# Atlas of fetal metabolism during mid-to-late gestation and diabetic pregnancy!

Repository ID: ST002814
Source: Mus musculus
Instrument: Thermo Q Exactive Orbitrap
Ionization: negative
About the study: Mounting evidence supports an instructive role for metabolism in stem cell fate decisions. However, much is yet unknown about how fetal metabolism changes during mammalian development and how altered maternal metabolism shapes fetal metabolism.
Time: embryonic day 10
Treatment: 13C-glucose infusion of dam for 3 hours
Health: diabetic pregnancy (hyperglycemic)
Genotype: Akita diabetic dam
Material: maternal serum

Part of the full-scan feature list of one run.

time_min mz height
6.55 272.0530 4.8e4
6.55 359.0829 4.6e4
6.55 289.9942 3.8e4
6.55 365.0485 3.2e4
6.55 166.0118 2.9e4
6.55 123.9004 1.9e4
6.60 205.0362 3.3e5
6.60 224.9781 2.8e5
6.60 270.9447 2.3e5
6.60 272.9427 2.2e5
6.60 167.0765 1.4e5
6.60 270.9259 1.0e5
6.60 166.9603 8.6e4
6.60 228.9702 7.2e4
6.60 210.9998 6.8e4
6.60 316.0021 5.5e4
6.60 318.0000 5.4e4
6.60 246.9593 4.9e4
6.60 444.9576 3.8e4
6.60 185.0262 3.8e4
6.60 332.1236 3.0e4
6.60 95.0035 2.9e4
6.65 411.0805 3.9e5
6.65 140.9175 3.2e5
6.65 142.9155 3.2e5
6.65 168.0168 2.2e5
6.65 214.7815 2.0e5
6.65 216.7791 1.7e5
6.65 166.9963 1.6e5
6.65 305.0434 1.5e5
6.65 279.0027 1.5e5
6.65 166.9633 1.4e5
6.65 167.0121 1.3e5
6.65 167.0136 1.1e5
6.65 332.8576 1.1e5
6.65 330.8598 1.0e5
6.65 212.7843 9.8e4
6.65 268.9280 9.4e4
6.65 167.0268 8.0e4
6.65 218.7767 7.1e4
6.65 124.0133 5.5e4
6.65 402.7785 3.9e4
6.65 167.0289 3.4e4
6.65 184.9517 2.9e4
6.71 239.1135 2.2e5
6.71 202.9961 1.7e5
6.71 167.0445 1.5e5
6.71 171.0646 1.0e5
6.71 253.8824 1.0e5
6.71 376.8642 8.7e4
6.71 255.8803 8.1e4
6.71 374.8665 7.9e4
6.71 256.8776 5.5e4
6.71 204.9934 4.8e4
6.71 174.0391 4.7e4
6.71 196.0727 4.5e4
6.71 339.0006 4.1e4
6.71 185.0203 3.6e4
6.76 138.8736 5.4e5
6.76 136.8757 4.7e5
6.76 182.8233 3.7e5
6.76 330.9172 3.3e5
6.76 181.0702 2.6e5
6.76 312.9067 2.1e5
6.76 96.9571 2.1e5
6.76 292.0033 2.0e5
6.76 290.0053 1.9e5
6.76 180.8254 1.8e5
6.76 173.0074 1.8e5
6.76 184.8214 1.7e5
6.76 130.9555 1.3e5
6.76 267.0166 1.2e5
6.76 269.0142 1.2e5
6.76 288.9076 1.1e5
6.76 80.9635 9.9e4
6.76 196.8321 9.8e4
6.76 329.9208 8.8e4
6.76 282.1180 7.8e4
6.76 349.9612 6.4e4
6.76 320.0910 5.9e4
6.76 213.0757 5.5e4
6.76 132.9526 5.3e4
6.76 267.9909 4.8e4
6.76 187.0902 4.3e4
6.76 358.8295 3.7e4
6.81 247.0922 5.8e5
6.81 223.0668 5.3e5
6.81 330.0177 3.6e5
6.81 286.9106 3.2e5
6.81 209.9326 2.4e5
6.81 348.0853 2.2e5
6.81 368.0460 2.1e5
6.81 366.0482 2.1e5
6.81 110.9740 2.0e5
6.81 220.0565 1.9e5
6.81 285.0440 1.7e5
6.81 225.0639 1.6e5
6.81 364.9515 1.5e5
6.81 140.8707 1.5e5
6.81 362.9541 1.2e5
6.81 361.0053 1.2e5
6.81 336.0380 1.2e5
6.81 252.9399 1.1e5
6.81 335.0258 1.1e5
6.81 333.0279 9.7e4
6.81 364.0323 9.3e4
6.81 338.0357 9.0e4
6.81 236.0761 8.5e4
6.81 198.9527 8.4e4
6.81 211.9299 8.0e4
6.81 138.0179 7.7e4
6.81 232.9230 7.4e4
6.81 650.1354 7.4e4
6.81 222.0547 6.0e4
6.81 194.8348 5.3e4
6.81 288.9914 5.0e4
6.81 347.9634 4.7e4
6.81 206.0289 4.6e4
6.81 244.0215 4.4e4
6.81 198.8296 4.3e4
6.86 283.1124 5.7e5
6.86 168.8345 4.9e5
6.86 114.0291 4.9e5
6.86 286.0686 4.7e5
6.86 208.9934 4.6e5
6.86 256.1122 3.9e5
6.86 251.0952 3.8e5
6.86 172.8283 3.7e5
6.86 160.0597 3.7e5
6.86 253.1021 3.5e5
6.86 96.9783 3.2e5
6.86 316.0787 2.7e5
6.86 252.0985 2.7e5
6.86 158.0320 2.4e5
6.86 218.9393 1.9e5
6.86 292.0888 1.9e5
6.86 174.8272 1.7e5
6.86 97.0026 1.7e5
6.86 287.0719 1.7e5
6.86 318.0081 1.6e5
6.86 288.0656 1.6e5
6.86 289.0782 1.4e5
6.86 282.0321 1.4e5
6.86 96.9645 1.3e5
6.86 162.0665 1.2e5
6.86 214.0475 1.2e5
6.86 220.9361 1.1e5
6.86 288.0749 1.1e5
6.86 304.0146 1.1e5
6.86 306.0113 1.1e5
6.86 273.0999 1.0e5
6.86 226.0111 1.0e5
6.86 365.1180 9.7e4
6.86 318.0760 8.4e4
6.86 208.9847 7.7e4
6.86 210.8405 7.4e4
6.86 216.0858 7.3e4
6.86 322.0147 7.2e4
6.86 373.0748 7.2e4
6.86 154.8790 6.1e4
6.86 303.0005 6.1e4
6.86 314.8791 5.7e4
6.86 80.9231 4.8e4
6.86 154.9265 4.7e4
6.86 190.0495 4.6e4
6.86 443.0254 4.2e4
6.91 248.0529 4.9e5
6.91 245.0421 3.3e5
6.91 257.0532 2.8e5
6.91 351.0555 2.0e5
6.91 72.9415 1.6e5
6.91 299.0229 1.5e5
6.91 156.9832 1.5e5
6.91 325.0249 1.3e5
6.91 233.0768 1.2e5
6.91 326.0633 1.1e5
6.91 98.9391 9.8e4
6.91 338.0607 9.7e4
6.91 110.8972 9.5e4
6.91 140.0084 9.2e4
6.91 157.0886 9.1e4
6.91 310.9261 6.9e4
6.91 176.8245 6.4e4
6.91 132.8661 5.5e4
6.91 100.9693 5.3e4
6.91 259.0263 5.0e4
6.96 214.9890 3.2e5
6.96 96.9795 3.0e5
6.96 147.0394 2.7e5
6.96 96.9584 2.7e5
6.96 263.9976 2.4e5
6.96 133.0504 2.3e5
6.96 215.0770 2.3e5
6.96 275.0528 2.3e5
6.96 150.8849 1.8e5
6.96 96.9650 1.8e5
6.96 152.8819 1.6e5
6.96 221.1410 1.5e5
6.96 108.9002 1.4e5
6.96 176.0548 1.2e5
6.96 157.0152 1.2e5
6.96 221.0081 1.1e5
6.96 96.9550 8.5e4
6.96 157.0488 8.5e4
6.96 217.0117 8.2e4
6.96 308.9292 7.7e4
6.96 185.0109 7.5e4
6.96 195.0867 6.9e4
6.96 277.0496 6.7e4
6.96 72.0075 6.2e4
6.96 298.0268 6.2e4
6.96 361.9726 4.2e4
7.01 195.0795 3.1e5
7.01 221.0132 3.0e5
7.01 217.0715 2.8e5
7.01 195.1196 2.4e5
7.01 196.0629 1.7e5
7.01 96.9929 1.4e5
7.01 288.1189 1.4e5
7.01 218.0277 1.4e5
7.01 216.9863 1.0e5
7.01 255.0124 9.8e4
7.01 247.0594 9.3e4
7.01 289.0609 9.1e4
7.01 182.9337 8.5e4
7.01 161.0074 4.5e4
7.07 94.9234 5.8e5
7.07 403.0519 5.6e5
7.07 382.1020 5.4e5
7.07 375.1126 4.7e5
7.07 91.0291 4.1e5
7.07 215.0523 3.0e5
7.07 212.0189 2.4e5
7.07 399.0928 2.2e5
7.07 376.1157 2.2e5
7.07 316.1133 2.0e5
7.07 377.1191 2.0e5
7.07 388.1229 1.9e5
7.07 261.0267 1.7e5
7.07 124.9991 1.6e5
7.07 121.0393 1.4e5
7.07 378.1224 1.4e5
7.07 134.8929 1.3e5
7.07 312.1042 1.2e5
7.07 195.8093 1.1e5
7.12 103.0294 4.0e5
7.12 217.0049 2.3e5
7.12 190.0373 1.9e5
7.12 353.0876 1.7e5
7.12 403.0796 1.5e5
7.12 155.0575 1.4e5
7.12 305.0630 9.5e4
7.12 309.0055 9.0e4
7.12 409.0999 8.9e4
7.12 170.0556 8.9e4
7.12 370.0942 6.4e4
7.16 145.0398 3.8e5
7.16 221.0882 3.7e5
7.16 217.0201 3.7e5
7.16 215.0727 2.9e5
7.16 318.0403 2.9e5
7.16 293.0089 2.4e5
7.16 280.0628 2.4e5
7.16 218.0770 1.7e5
7.16 292.0708 1.5e5
7.16 318.0940 1.4e5
7.16 223.0857 1.3e5
7.16 470.1121 1.0e5
7.16 221.0972 1.0e5
7.16 295.0054 9.4e4
7.16 242.0789 7.3e4
7.21 334.1240 4.9e5
7.21 288.0839 3.8e5
7.21 372.1274 3.6e5
7.21 215.0174 3.2e5
7.21 340.1436 1.8e5
7.21 462.1265 1.8e5
7.21 285.0739 1.8e5
7.21 298.1127 1.7e5
7.21 183.9615 1.6e5
7.21 297.1067 1.5e5
7.21 221.0830 1.5e5
7.21 189.0866 1.3e5
7.21 214.9843 1.3e5
7.21 463.1298 1.0e5
7.21 233.0421 1.0e5
7.21 468.1462 9.9e4
7.21 96.9757 9.8e4
7.21 390.1417 8.7e4
7.21 395.0943 7.9e4
7.27 181.9643 5.4e5
7.27 217.0651 3.9e5
7.27 376.1333 2.6e5
7.27 166.0371 1.9e5
7.27 225.0527 1.8e5
7.27 141.0152 1.7e5
7.27 89.0325 1.7e5
7.27 179.0822 1.4e5
7.27 282.0502 1.3e5
7.27 185.1102 1.2e5
7.27 182.8965 1.1e5
7.27 183.0265 8.5e4
7.31 91.0488 4.1e5
7.31 215.0453 4.0e5
7.31 220.9641 3.7e5
7.31 407.0781 2.7e5
7.31 386.1444 2.3e5
7.31 178.9911 2.0e5
7.31 255.0754 1.7e5
7.31 217.9558 1.4e5
7.31 97.0189 1.4e5
7.31 223.0115 1.3e5
7.31 112.9908 1.1e5
7.31 131.0428 9.2e4
7.31 100.9958 9.1e4
7.31 107.0333 9.1e4
7.31 187.0707 8.9e4
7.31 294.0273 8.8e4
7.31 187.0787 8.5e4
7.31 84.0156 8.4e4
7.31 119.0194 7.8e4
7.31 92.0094 7.5e4
7.31 70.9964 7.3e4
7.31 527.0847 7.0e4
7.31 185.0078 6.8e4
7.31 118.9987 6.8e4
7.31 162.9562 6.1e4
7.31 185.0479 6.0e4
7.36 124.0192 5.5e5
7.36 136.0500 5.3e5
7.36 215.1178 5.1e5
7.36 145.0399 4.8e5
7.36 308.1166 4.7e5
7.36 222.0607 4.0e5
7.36 89.0136 3.7e5
7.36 375.1294 3.6e5
7.36 309.1201 3.4e5
7.36 117.0361 3.3e5
7.36 511.1581 3.0e5
7.36 179.0282 2.2e5
7.36 217.0602 2.1e5
7.36 438.1471 1.9e5
7.36 223.0634 1.4e5
7.36 216.0666 1.3e5
7.36 279.0754 1.3e5
7.36 147.0467 1.3e5
7.36 435.1370 1.2e5
7.36 113.0096 1.2e5
7.36 268.1025 1.2e5
7.36 101.0115 1.1e5
7.36 380.0895 9.3e4
7.36 71.0058 8.6e4
7.36 218.1287 6.8e4
7.36 179.9937 6.3e4
7.41 73.0189 5.6e5
7.41 432.1269 5.6e5
7.41 368.1475 5.3e5
7.41 132.0365 3.8e5
7.41 125.0227 3.7e5
7.41 123.9987 3.5e5
7.41 505.1037 3.3e5
7.41 90.0171 3.1e5
7.41 151.0505 1.9e5
7.41 96.0156 1.9e5
7.41 166.0607 1.8e5
7.41 277.0574 1.8e5
7.41 630.1172 1.8e5
7.41 112.0499 1.6e5
7.41 134.0434 1.6e5
7.41 312.0852 1.5e5
7.41 636.1725 1.5e5
7.41 89.0200 1.3e5
7.41 113.0539 1.1e5
7.41 126.0261 1.1e5
7.41 113.0186 7.9e4
7.41 135.0466 6.5e4
7.41 127.0294 5.7e4
7.46 122.0433 5.4e5
7.46 125.0027 4.5e5
7.46 83.0122 3.3e5
7.46 150.0471 2.9e5
7.46 86.0312 2.8e5
7.46 145.0535 2.8e5
7.46 75.0071 2.8e5
7.46 145.0126 2.7e5
7.46 133.0399 2.7e5
7.46 499.0490 2.3e5
7.46 89.0411 2.1e5
7.46 73.0279 2.0e5
7.46 228.0803 1.9e5
7.46 99.0071 1.8e5
7.46 179.0623 1.7e5
7.46 165.0572 1.6e5
7.46 89.0456 1.4e5
7.46 115.0383 1.4e5
7.46 225.0603 1.4e5
7.46 97.0278 1.3e5
7.46 89.0258 1.3e5
7.46 300.1002 1.2e5
7.46 269.0864 1.1e5
